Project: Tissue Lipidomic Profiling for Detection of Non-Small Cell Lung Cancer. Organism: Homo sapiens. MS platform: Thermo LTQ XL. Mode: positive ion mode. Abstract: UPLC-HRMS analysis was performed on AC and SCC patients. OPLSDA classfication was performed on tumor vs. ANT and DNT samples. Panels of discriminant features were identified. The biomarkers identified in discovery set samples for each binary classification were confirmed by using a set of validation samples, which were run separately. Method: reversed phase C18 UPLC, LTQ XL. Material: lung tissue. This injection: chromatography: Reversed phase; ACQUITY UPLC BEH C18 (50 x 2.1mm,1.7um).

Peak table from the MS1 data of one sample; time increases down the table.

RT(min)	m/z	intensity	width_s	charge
14.32	1288.068	9.2e3	12	1
14.32	854.664	9.2e3	9	1
14.32	665.494	8.4e3	8	-
14.32	880.697	7.9e3	9	-
14.32	1278.850	7.7e3	8	-
14.32	429.178	7.6e3	5	-
14.32	1283.117	7.3e3	6	1
14.34	1311.855	8.7e4	8	1
14.34	870.623	3.1e4	15	-
14.34	197.234	1.7e4	9	-
14.34	749.604	1.4e4	12	-
14.34	749.655	1.3e4	10	-
14.34	1333.836	1.2e4	12	1
14.35	622.578	1.3e4	16	1
14.35	612.576	1.1e4	9	-
14.35	748.700	8.0e3	11	-
14.37	902.701	5.0e4	10	1
14.38	1251.834	5.9e4	10	1
14.38	1268.859	1.2e4	9	1
14.38	898.666	1.1e4	9	1
14.38	988.731	1.0e4	9	1
14.38	683.640	8.9e3	9	-
14.38	796.622	8.5e3	12	1
14.38	825.632	7.5e3	14	1
14.40	552.573	5.3e4	8	1
14.40	102.091	2.8e4	18	-
14.40	804.668	2.3e4	11	-
14.40	871.627	1.6e4	16	-
14.40	624.631	1.4e4	11	-
14.40	736.579	1.3e4	48	1
14.40	199.089	1.0e4	9	-
14.40	890.664	8.4e3	6	-
14.40	604.604	7.8e3	10	1
14.42	1238.052	2.6e4	10	1
14.42	628.552	7.5e3	8	1
14.43	682.636	1.8e4	10	-
14.43	654.568	1.1e4	8	1
14.43	794.609	8.3e3	19	-
14.45	803.666	5.8e4	10	-
14.45	786.603	4.7e4	62	-
14.45	1151.817	4.5e4	7	1
14.45	646.578	1.7e4	11	-
14.45	669.544	1.4e4	8	1
14.45	1156.771	1.2e4	7	1
14.45	732.556	1.2e4	16	1
14.45	1434.130	9.8e3	5	1
14.45	796.668	9.1e3	13	1
14.45	1290.079	8.3e3	10	1
14.45	766.636	8.1e3	7	-
14.45	1158.748	7.9e3	8	1
14.46	698.257	2.9e4	12	1
14.46	824.618	2.1e4	8	1
14.46	811.606	1.5e4	54	-
14.46	752.560	1.5e4	9	1
14.46	676.589	1.3e4	8	1
14.46	1259.113	1.3e4	8	1
14.46	1460.145	1.1e4	7	1
14.46	603.530	7.6e3	16	1
14.46	795.611	7.4e3	10	-
14.48	630.621	6.7e4	7	1
14.48	1264.068	3.8e4	6	1
14.48	659.503	3.4e4	9	1
14.48	830.700	9.9e3	3	-
14.48	695.657	8.9e3	6	1
14.50	670.579	1.5e4	7	1
14.50	680.481	1.1e4	21	1
14.50	770.652	1.1e4	7	1
14.51	1108.774	5.9e4	7	1
14.51	758.571	2.7e4	53	-
14.51	642.583	1.1e4	4	-
14.51	1125.800	8.9e3	9	1
14.53	762.639	3.4e4	7	1
14.53	568.567	2.1e4	9	1
14.53	824.672	9.8e3	4	-
14.53	1457.210	8.0e3	4	-
14.53	602.587	7.7e3	7	-
14.55	1281.844	5.3e4	9	1
14.55	813.639	3.8e4	4	1
14.55	813.836	2.0e4	10	1
14.55	706.577	1.9e4	8	1
14.56	813.568	2.5e4	8	1
14.56	813.809	2.1e4	15	1
14.56	884.653	1.9e4	12	1
14.56	1232.504	1.7e4	7	1
14.56	814.812	1.2e4	13	-
14.56	813.441	1.2e4	9	-
14.56	814.830	1.2e4	10	-
14.56	813.962	7.7e3	13	1
14.56	814.142	7.6e3	5	-
14.58	813.610	5.4e4	9	1
14.58	813.774	4.3e4	12	1
14.58	197.233	2.2e4	5	-
14.58	813.522	1.9e4	12	3
14.58	813.453	1.8e4	11	3
14.58	817.711	1.4e4	8	-
14.58	813.906	1.4e4	13	1
14.58	813.405	1.3e4	9	2
14.58	813.954	1.2e4	8	-
14.58	816.391	1.1e4	8	-
14.58	813.371	1.1e4	8	2
14.58	813.156	8.1e3	6	-
14.58	813.187	7.9e3	7	-
14.58	828.672	7.8e3	5	-
14.59	814.775	2.5e4	10	1
14.59	203.550	2.0e4	7	-
14.59	817.671	2.0e4	13	-
14.59	813.389	1.5e4	7	2
14.59	813.423	1.3e4	7	2
14.59	199.090	1.1e4	22	-
14.59	813.991	1.1e4	6	1
14.59	814.954	1.1e4	7	-
14.59	814.007	1.0e4	9	2
14.59	814.526	1.0e4	7	3
14.59	814.569	9.9e3	12	3
14.59	814.899	9.8e3	8	-
14.59	813.228	9.4e3	6	1
14.59	813.238	9.2e3	8	-
14.59	814.053	9.0e3	9	2
14.59	813.269	8.9e3	11	-
14.59	813.293	8.9e3	8	-
14.59	814.076	8.8e3	8	2
14.59	813.322	8.7e3	7	-
14.59	815.160	8.6e3	6	-
14.59	814.038	7.9e3	9	2
14.59	813.144	7.6e3	7	3
14.59	1232.024	7.3e3	7	2
14.61	814.650	6.6e4	8	1
14.61	180.822	4.7e4	3	-
14.61	883.649	4.0e4	10	-
14.61	180.711	3.8e4	4	-
14.61	814.629	3.7e4	8	1
14.61	203.425	3.4e4	13	2
14.61	283.754	2.7e4	19	-
14.61	732.594	2.2e4	8	1
14.61	825.663	1.6e4	7	2
14.61	203.675	1.6e4	14	-
14.61	199.087	1.4e4	9	-
14.61	813.415	1.3e4	9	2
14.61	813.945	1.2e4	9	1
14.61	813.980	1.1e4	11	2
14.61	919.699	1.1e4	14	-
14.61	429.184	1.1e4	15	-
14.61	775.671	1.0e4	7	-
14.61	812.694	9.4e3	7	2
14.61	813.256	9.1e3	8	1
14.61	1481.277	9.0e3	10	-
14.61	814.937	8.3e3	9	-
14.61	813.304	8.1e3	8	-
14.62	843.668	7.3e4	20	1
14.62	628.604	2.3e4	10	-
14.62	826.680	2.2e4	16	-
14.62	1233.006	1.7e4	7	-
14.62	814.929	9.0e3	9	-
14.62	1460.295	9.0e3	9	1
14.62	815.041	8.6e3	6	1
14.62	596.590	8.6e3	13	-
14.64	813.635	5.8e4	7	1
14.64	813.784	3.8e4	9	1
14.64	813.590	3.6e4	10	1
14.64	814.589	1.5e4	8	1
14.64	813.167	1.1e4	13	-
14.64	813.355	1.0e4	9	1
14.64	646.596	9.2e3	10	-
14.64	646.637	7.7e3	16	-
14.65	813.748	5.0e4	11	1
14.65	866.664	3.7e4	11	-
14.65	918.696	1.7e4	11	-
14.67	787.652	7.4e4	8	1
14.67	788.629	1.3e4	5	-
14.67	200.133	1.1e4	8	-
14.67	576.573	9.2e3	8	1
14.67	790.612	7.6e3	6	-
14.69	199.093	1.4e4	11	-
14.69	1482.278	7.4e3	11	-
14.70	946.721	7.1e4	7	1
14.70	788.702	4.2e4	10	-
14.70	197.231	2.6e4	17	-
14.70	857.633	2.3e4	10	-
14.70	867.667	2.0e4	10	-
14.70	1434.280	1.8e4	4	-
14.70	864.684	1.4e4	7	1
14.70	793.644	1.4e4	8	-
14.70	812.660	1.3e4	7	-
14.70	1325.869	1.3e4	8	1
14.70	629.607	1.2e4	10	-
14.70	1459.291	1.1e4	12	-
14.70	1219.508	1.0e4	8	-
14.70	788.588	9.6e3	10	-
14.70	912.708	9.1e3	9	1
14.70	1291.863	8.9e3	8	1
14.70	896.714	8.6e3	11	-
14.70	197.171	8.4e3	10	-
14.70	965.664	8.0e3	6	-
14.70	788.758	7.9e3	8	-
14.70	1342.896	7.6e3	8	1
14.72	809.653	4.7e4	11	1
14.72	196.921	1.8e4	10	-
14.72	819.694	1.7e4	8	1
14.72	870.687	1.6e4	11	1
14.72	791.658	1.1e4	10	-
14.72	1433.281	7.6e3	7	-
14.73	602.587	8.3e3	10	-
14.73	788.787	8.2e3	9	-
14.73	787.429	7.4e3	8	3
14.75	787.713	5.3e4	10	1
14.75	787.587	1.3e4	11	-
14.75	787.528	7.5e3	10	3
14.76	787.626	2.8e4	10	-
14.76	813.639	2.4e4	7	-
14.78	869.684	6.0e4	10	-
14.78	1282.876	4.3e4	8	1
14.78	850.633	2.6e4	9	1
14.78	838.668	1.6e4	8	-
14.78	771.641	1.3e4	10	1
14.78	1287.829	1.1e4	8	1
14.78	811.606	1.0e4	19	-
14.78	140.652	9.4e3	8	-
14.78	429.204	7.7e3	18	-
14.79	762.605	2.9e4	18	-
14.79	672.594	2.6e4	12	1
14.79	1220.348	2.3e4	6	1
14.79	744.594	1.5e4	10	-
14.79	672.631	1.4e4	10	1
14.79	832.607	9.1e3	12	-
14.79	626.573	9.1e3	10	1
14.79	1290.811	8.8e3	5	-
14.79	783.576	8.2e3	5	-
14.79	669.600	7.8e3	7	-
14.84	800.620	9.2e4	13	1
14.84	832.665	8.0e4	7	1
14.84	646.579	7.5e4	8	1
14.84	508.546	3.5e4	8	1
14.84	698.610	2.9e4	9	1
14.84	782.573	2.2e4	17	-
14.84	716.621	2.1e4	9	1
14.84	792.671	1.7e4	10	1
14.84	1205.783	1.2e4	15	-
14.84	668.597	1.2e4	11	-
14.84	928.717	1.0e4	5	-
14.84	652.589	1.0e4	8	-
14.84	794.608	9.9e3	11	1
14.84	406.330	9.8e3	11	-
14.84	818.682	8.3e3	11	-
14.84	680.584	7.8e3	8	-
14.86	760.589	9.5e4	17	-
14.86	391.285	6.3e4	27	1
14.86	894.697	5.7e4	11	1
14.86	748.588	3.3e4	8	1
14.86	758.572	2.7e4	21	-
14.86	695.560	2.6e4	7	1
14.86	593.599	2.4e4	7	1
14.86	622.615	1.4e4	8	1
14.86	732.556	1.0e4	15	1
14.86	974.752	9.8e3	8	1
14.86	836.696	9.5e3	9	-
14.86	849.706	8.8e3	11	-
14.87	806.652	6.3e4	7	1
14.87	786.605	2.9e4	19	-
14.87	174.161	1.7e4	14	-
14.87	858.639	1.4e4	10	1
14.87	763.607	1.4e4	14	1
14.87	311.015	1.0e4	11	-
14.87	100.526	8.6e3	12	-
14.89	790.562	2.7e4	13	1
14.89	1122.790	2.5e4	7	1
14.89	766.659	2.1e4	6	1
14.89	1204.779	2.0e4	28	-
14.89	837.684	1.7e4	8	1
14.91	596.599	4.0e4	7	1
14.91	788.621	3.1e4	16	1
14.91	616.603	1.1e4	14	1
14.91	688.623	8.9e3	7	-
14.92	674.611	8.1e4	8	1
14.92	800.656	2.5e4	10	-
14.92	815.748	1.4e4	7	1
14.94	808.625	6.9e4	9	1
14.94	830.665	2.7e4	11	1
14.94	700.626	1.6e4	6	1
14.94	856.680	1.1e4	11	1
14.94	906.696	7.9e3	8	-
14.94	986.752	7.7e3	9	1
14.94	879.749	7.6e3	9	-
14.96	872.640	7.6e4	19	1
14.96	850.671	5.0e4	9	1
14.96	598.578	3.9e4	10	1
14.96	774.640	2.1e4	8	1
14.96	841.718	1.7e4	8	1
14.96	804.650	1.5e4	8	1
14.96	656.597	1.5e4	15	1
14.96	1365.904	1.0e4	6	1
14.96	849.682	8.1e3	8	-
14.97	640.625	4.8e4	7	1
14.97	660.631	3.9e4	10	1
14.97	900.683	2.1e4	9	1
14.97	680.482	1.1e4	27	-
14.97	880.677	7.4e3	8	-
14.99	960.737	4.1e4	9	1
14.99	859.728	1.3e4	8	1
14.99	801.608	1.3e4	7	-
14.99	896.638	1.1e4	22	1
15.00	664.626	3.8e4	11	1
15.00	1361.866	2.9e4	10	1
15.00	802.715	2.4e4	8	-
15.02	823.668	4.6e4	10	1
15.02	828.722	1.5e4	9	-
15.02	579.536	1.4e4	10	1
15.02	878.753	1.4e4	11	-
15.02	878.663	1.4e4	9	1
15.02	871.650	1.3e4	11	-
15.02	802.638	1.1e4	7	-
15.02	878.651	8.6e3	10	-
15.04	200.425	1.0e4	11	-
15.05	801.721	3.7e4	13	1
15.05	1211.114	3.3e4	7	1
15.05	801.740	1.4e4	9	1
15.05	1253.135	8.5e3	9	1
15.05	1420.209	7.9e3	8	1
15.07	1216.069	5.8e4	8	1
15.07	801.615	1.5e4	6	-
15.07	635.503	1.2e4	9	1
15.07	814.674	1.2e4	10	-
15.07	801.776	1.2e4	8	-
15.07	1263.145	1.2e4	7	1
15.07	801.594	9.0e3	11	1
15.07	1363.839	7.4e3	10	1
15.10	619.529	1.0e5	8	1
15.10	645.545	6.8e4	7	1
15.10	638.610	2.5e4	9	1
15.10	812.699	1.0e4	9	-
15.10	820.608	7.4e3	18	-
15.12	784.625	7.9e4	8	1
15.12	1242.085	6.3e4	7	1
15.12	692.621	5.2e4	6	1
15.12	1237.128	3.3e4	7	1
15.12	990.746	2.7e4	8	1
15.12	1294.366	2.5e4	7	1
15.12	1268.099	2.4e4	7	1
15.12	786.685	1.9e4	7	-
15.12	661.519	1.8e4	7	1
15.12	338.343	1.6e4	10	-
15.12	824.698	1.5e4	9	1
15.12	775.274	1.5e4	7	1
15.12	624.594	1.5e4	14	1
15.12	332.187	1.2e4	12	-
15.12	838.634	1.2e4	7	1
15.12	671.560	1.2e4	8	-
15.12	654.617	8.5e3	6	1
15.12	1251.157	7.6e3	7	-
15.12	1162.824	7.6e3	8	1
15.13	580.604	5.0e4	7	1
15.15	772.277	7.4e4	9	1
15.15	820.667	2.0e4	10	1
15.17	732.592	4.8e4	7	1
15.17	810.640	3.3e4	9	1
15.17	103.112	3.0e4	31	-
15.17	177.034	2.4e4	10	-
15.17	1293.168	2.1e4	5	1
15.17	126.314	1.9e4	4	-
15.17	174.161	1.7e4	10	-
15.17	1158.789	1.5e4	9	1
15.17	684.652	1.5e4	7	1
15.17	171.150	1.2e4	9	-
15.17	658.650	1.1e4	7	1
15.17	636.632	8.3e3	8	1
15.17	781.677	7.7e3	5	-
15.17	1160.763	7.6e3	5	-
15.17	780.672	7.6e3	10	-
15.18	1153.833	6.2e4	7	1
15.18	920.712	5.1e4	7	1
15.18	1267.153	3.7e4	5	1
15.18	1280.259	2.5e4	6	1
15.18	1254.242	2.5e4	6	1
15.18	197.229	2.0e4	10	-
15.18	829.716	1.4e4	8	-
15.18	1206.796	1.3e4	11	1
15.18	1468.286	1.1e4	7	1
15.18	718.636	1.1e4	9	1
15.18	760.624	1.0e4	7	-
15.18	687.590	8.1e3	9	-
15.18	993.766	7.9e3	7	1
15.18	1309.873	7.7e3	6	1
15.20	648.578	2.2e4	6	1
15.20	693.689	1.7e4	7	1
15.20	1074.775	1.6e4	7	1
15.20	706.683	1.5e4	6	-
15.20	1447.311	1.3e4	4	-
15.20	648.701	1.2e4	7	-
15.20	1031.969	1.2e4	6	1
15.20	675.613	8.6e3	10	-
15.20	648.550	8.3e3	8	-
15.20	1478.334	7.4e3	4	1
15.21	144.143	7.0e4	5	-
15.21	1000.768	1.4e4	6	1
15.21	718.594	1.4e4	6	-
15.21	144.254	1.0e4	5	-
15.21	898.655	9.7e3	7	-
15.21	707.704	9.4e3	8	1
15.21	1100.789	8.8e3	8	1
15.21	707.675	7.5e3	7	-
15.23	144.031	7.7e4	5	-
